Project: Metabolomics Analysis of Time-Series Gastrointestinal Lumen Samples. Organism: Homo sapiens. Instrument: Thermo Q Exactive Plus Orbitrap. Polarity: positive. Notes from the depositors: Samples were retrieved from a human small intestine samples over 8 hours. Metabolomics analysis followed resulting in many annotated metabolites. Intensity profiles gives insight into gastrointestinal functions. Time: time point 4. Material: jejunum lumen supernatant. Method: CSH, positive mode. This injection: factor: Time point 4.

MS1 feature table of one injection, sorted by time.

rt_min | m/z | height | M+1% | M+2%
2.60 | 477.360 | 1.1e5 | - | -
2.61 | 135.102 | 6.5e5 | - | -
2.61 | 510.394 | 3.0e5 | 43 | -
2.61 | 488.313 | 1.0e5 | - | -
2.61 | 466.331 | 7.9e5 | 26 | -
2.61 | 399.396 | 1.9e5 | 30 | -
2.61 | 354.338 | 1.9e5 | - | -
2.61 | 198.179 | 1.4e5 | - | -
2.62 | 214.036 | 3.7e5 | - | -
2.62 | 456.370 | 3.1e5 | - | -
2.63 | 440.375 | 1.6e5 | - | -
2.63 | 500.397 | 1.5e5 | - | -
2.63 | 455.347 | 1.1e5 | 56 | -
2.64 | 214.958 | 1.5e5 | - | -
2.64 | 213.229 | 1.3e5 | - | -
2.64 | 252.047 | 1.3e5 | - | -
2.64 | 433.333 | 1.1e5 | - | -
2.65 | 288.923 | 5.5e5 | - | -
2.65 | 412.344 | 3.6e5 | - | -
2.65 | 220.935 | 3.1e5 | - | -
2.65 | 439.316 | 2.3e5 | - | -
2.66 | 214.068 | 1.7e5 | - | -
2.67 | 356.911 | 2.1e5 | - | -
2.67 | 430.391 | 4.4e5 | 23 | -
2.67 | 804.607 | 1.4e5 | 48 | -
2.67 | 346.882 | 1.3e5 | - | -
2.67 | 362.928 | 1.2e5 | - | -
2.68 | 702.497 | 6.6e5 | 37 | -
2.68 | 695.395 | 6.1e5 | 41 | 14
2.68 | 760.581 | 2.2e5 | 41 | -
2.68 | 413.268 | 1.6e5 | 20 | -
2.68 | 593.278 | 1.6e5 | - | -
2.68 | 424.898 | 1.2e5 | - | -
2.68 | 468.347 | 1.1e5 | - | -
2.69 | 353.268 | 6.9e5 | 24 | -
2.69 | 226.952 | 4.5e5 | - | -
2.69 | 278.894 | 2.0e5 | - | -
2.70 | 135.102 | 6.7e5 | - | -
2.70 | 538.389 | 4.3e5 | 36 | -
2.70 | 716.554 | 2.3e5 | 52 | -
